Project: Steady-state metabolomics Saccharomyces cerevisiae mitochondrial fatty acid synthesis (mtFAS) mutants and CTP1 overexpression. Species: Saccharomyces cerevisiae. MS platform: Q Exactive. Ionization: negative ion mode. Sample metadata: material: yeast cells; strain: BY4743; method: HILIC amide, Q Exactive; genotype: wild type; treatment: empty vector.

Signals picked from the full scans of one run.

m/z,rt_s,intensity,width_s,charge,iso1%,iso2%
323.190,88,4.0e6,4,1,18,-
309.174,88,1.5e7,4,1,17,-
340.203,88,1.3e7,5,-,-,-
353.200,88,8.9e6,5,-,-,-
381.232,88,4.0e6,3,1,19,-
90.010,89,2.3e7,1,-,-,-
107.045,89,2.1e7,2,-,-,-
93.010,89,1.1e7,1,-,-,-
120.021,89,8.5e6,1,-,-,-
147.031,89,7.9e6,1,-,-,-
143.037,89,7.3e6,1,-,-,-
159.031,89,7.0e6,1,-,-,-
182.047,89,6.8e6,1,-,-,-
141.021,89,6.2e6,1,-,-,-
170.047,89,5.8e6,1,-,-,-
117.021,89,5.4e6,1,-,-,-
132.021,89,3.9e6,1,-,-,-
145.016,89,3.8e6,1,-,-,-
82.030,89,4.9e6,1,-,-,-
397.226,90,5.9e6,5,-,-,-
275.094,90,1.4e7,2,-,-,-
259.839,90,9.0e6,1,-,-,-
365.073,90,4.0e6,1,-,-,-
274.098,90,3.7e6,1,-,-,-
117.021,90,4.2e6,2,-,-,-
82.030,90,4.0e6,3,-,-,-
157.901,91,7.6e6,1,-,-,-
313.164,91,7.5e6,5,1,22,-
653.302,91,1.0e7,6,1,40,11
323.169,91,3.9e6,5,1,25,-
163.009,92,4.6e6,4,-,-,-
120.021,92,8.3e6,3,-,-,-
108.021,92,4.5e6,3,-,-,-
252.100,93,5.4e6,3,-,-,-
138.013,93,5.4e6,4,-,-,-
82.030,94,4.5e6,2,-,-,-
172.063,94,2.4e7,2,-,-,-
116.026,94,2.0e7,4,-,-,-
225.089,94,1.4e7,3,-,-,-
184.063,94,1.3e7,3,-,-,-
155.037,94,1.3e7,3,-,-,-
146.036,94,1.3e7,4,1,7,-
213.090,94,1.3e7,4,-,-,-
89.015,94,1.2e7,4,1,8,-
183.068,94,1.1e7,4,-,-,-
196.063,94,1.1e7,3,-,-,-
173.047,94,1.1e7,4,1,8,-
169.052,94,9.8e6,3,-,-,-
210.079,94,9.8e6,5,-,-,-
237.089,94,9.3e6,3,-,-,-
143.037,94,9.0e6,4,-,-,-
187.063,94,8.9e6,4,-,-,-
119.025,94,8.5e6,3,-,-,-
158.047,94,8.2e6,2,-,-,-
211.074,94,8.1e6,3,-,-,-
147.031,94,8.1e6,3,-,-,-
182.047,94,8.0e6,3,-,-,-
159.031,94,7.3e6,3,-,-,-
202.074,94,6.3e6,4,-,-,-
170.047,94,6.1e6,3,-,-,-
214.074,94,6.0e6,4,1,10,-
188.058,94,5.9e6,2,-,-,-
117.021,94,5.8e6,3,-,-,-
141.021,94,5.6e6,3,-,-,-
200.058,94,5.0e6,4,-,-,-
239.105,94,4.9e6,5,-,-,-
130.046,94,4.7e6,3,-,-,-
181.052,94,4.6e6,4,-,-,-
158.036,94,4.4e6,3,-,-,-
195.068,94,4.2e6,3,-,-,-
264.100,94,4.1e6,1,-,-,-
132.021,94,4.0e6,3,-,-,-
190.074,94,4.0e6,4,-,-,-
197.083,94,3.9e6,3,1,22,-
144.044,94,3.9e6,2,-,-,-
82.030,95,5.5e6,2,-,-,-
110.036,95,4.3e6,8,-,-,-
250.145,95,2.2e7,3,1,13,-
126.905,96,6.1e6,4,-,-,-
433.260,96,4.2e6,5,-,-,-
96.960,98,2.4e7,3,-,-,-
134.036,99,2.0e7,9,-,-,-
133.052,99,1.9e7,9,1,7,20
136.052,99,1.1e7,9,-,-,-
187.063,99,8.2e6,9,-,-,-
119.025,99,8.1e6,6,-,-,-
160.052,99,7.8e6,9,-,-,-
96.057,99,7.2e6,9,-,-,-
149.047,99,7.1e6,1,-,-,-
115.030,99,6.6e6,1,-,-,-
82.030,99,5.9e6,1,-,-,-
106.038,99,4.8e6,1,-,-,-
81.046,99,4.6e6,10,-,-,-
205.073,99,4.5e6,1,-,-,-
130.046,99,4.3e6,1,-,-,-
108.021,99,3.8e6,1,-,-,-
116.026,100,2.3e7,1,-,-,-
89.015,100,1.5e7,1,1,5,-
122.036,100,1.4e7,9,1,5,-
155.037,100,1.2e7,1,1,8,-
147.031,100,8.6e6,1,-,-,-
120.021,100,8.0e6,1,-,-,-
161.047,100,7.4e6,8,-,-,-
141.021,100,7.3e6,1,-,-,-
117.021,100,6.5e6,1,-,-,-
82.030,100,6.5e6,1,-,-,-
95.025,100,6.4e6,9,-,-,-
107.038,100,4.7e6,5,-,-,-
104.026,100,4.0e6,3,-,-,-
144.021,100,3.7e6,2,-,-,-
108.057,100,5.8e6,9,-,-,-
82.030,101,4.2e6,1,-,-,-
82.030,102,5.8e6,1,-,-,-
195.139,102,6.2e6,4,1,12,-
241.996,102,4.0e6,3,2,23,-
134.895,103,1.0e7,1,-,-,-
239.129,103,4.3e6,4,1,20,-
82.030,103,5.4e6,3,-,-,-
110.036,103,4.8e6,8,-,-,-
915.600,104,4.3e6,4,-,-,-
678.297,104,1.4e7,3,1,35,7
431.139,104,1.3e7,2,1,22,-
379.216,104,4.3e6,3,1,21,-
447.134,104,8.5e6,3,-,-,-
199.007,104,1.8e7,4,1,8,4
681.297,104,9.7e6,2,1,41,-
134.895,105,1.2e7,2,-,-,-
157.901,105,1.1e7,2,-,-,-
124.992,105,9.4e6,4,-,-,-
188.094,105,4.8e6,4,-,-,-
266.116,105,3.8e6,2,-,-,-
197.083,105,3.7e6,2,-,-,-
159.068,105,2.2e7,8,1,9,-
186.079,105,1.7e7,8,-,-,-
144.057,105,1.7e7,9,-,-,-
147.068,105,1.6e7,8,-,-,-
198.079,105,1.5e7,5,-,-,-
163.063,105,1.3e7,8,-,-,-
225.089,105,1.2e7,1,1,12,8
213.090,105,1.2e7,3,1,14,-
210.079,105,1.1e7,3,-,-,-
184.063,105,1.0e7,3,-,-,-
169.052,105,9.8e6,3,-,-,-
175.063,105,9.4e6,9,-,-,-
150.068,105,9.4e6,9,-,-,-
237.089,105,9.3e6,1,-,-,-
183.068,105,9.1e6,3,-,-,-
196.063,105,9.0e6,1,-,-,-
173.047,105,9.0e6,3,-,-,-
200.094,105,8.0e6,8,-,-,-
185.083,105,7.9e6,9,-,-,-
211.074,105,7.6e6,3,-,-,-
158.047,105,7.4e6,3,-,-,-
161.084,105,7.1e6,9,-,-,-
212.094,105,6.9e6,1,-,-,-
189.078,105,6.8e6,8,-,-,-
252.100,105,6.5e6,2,-,-,-
202.074,105,6.1e6,5,-,-,-
223.074,105,6.1e6,1,-,-,-
177.078,105,5.9e6,5,-,-,-
214.074,105,5.6e6,6,-,-,-
188.058,105,5.2e6,3,-,-,-
174.079,105,5.1e6,3,-,-,-
216.089,105,4.8e6,2,-,-,-
181.052,105,4.7e6,3,-,-,-
239.105,105,4.6e6,4,-,-,-
227.105,105,4.5e6,1,-,-,-
228.089,105,4.5e6,2,-,-,-
264.100,105,4.4e6,1,-,-,-
200.058,105,4.4e6,3,-,-,-
224.094,105,4.3e6,3,-,-,-
201.078,105,4.1e6,9,-,-,-
199.063,105,4.0e6,4,-,-,-
251.105,105,3.9e6,1,-,-,-
174.067,105,3.8e6,1,-,-,-
172.063,106,2.4e7,3,1,8,-
146.036,106,1.3e7,3,-,-,-
182.047,106,1.0e7,2,-,-,-
143.037,106,9.0e6,2,-,-,-
159.031,106,7.5e6,2,-,-,-
170.047,106,7.5e6,2,-,-,-
141.021,106,7.3e6,2,-,-,-
117.021,106,6.8e6,2,-,-,-
158.036,106,5.4e6,3,-,-,-
108.021,106,4.7e6,3,-,-,-
144.044,106,4.2e6,2,-,-,-
229.084,106,4.0e6,2,-,-,-
124.015,106,4.0e6,2,-,-,-
144.021,106,3.6e6,3,-,-,-
212.058,106,3.6e6,3,-,-,-
156.057,107,1.0e7,9,1,9,-
120.021,107,8.6e6,1,-,-,-
199.074,107,4.6e6,2,-,-,-
195.068,107,4.1e6,3,-,-,-
121.029,107,3.6e6,2,-,-,-
134.895,107,1.1e7,2,-,-,-
82.030,107,4.1e6,2,-,-,-
315.075,107,1.0e7,2,1,16,-
443.247,107,9.3e6,3,1,38,12
581.049,107,4.3e6,2,1,45,31
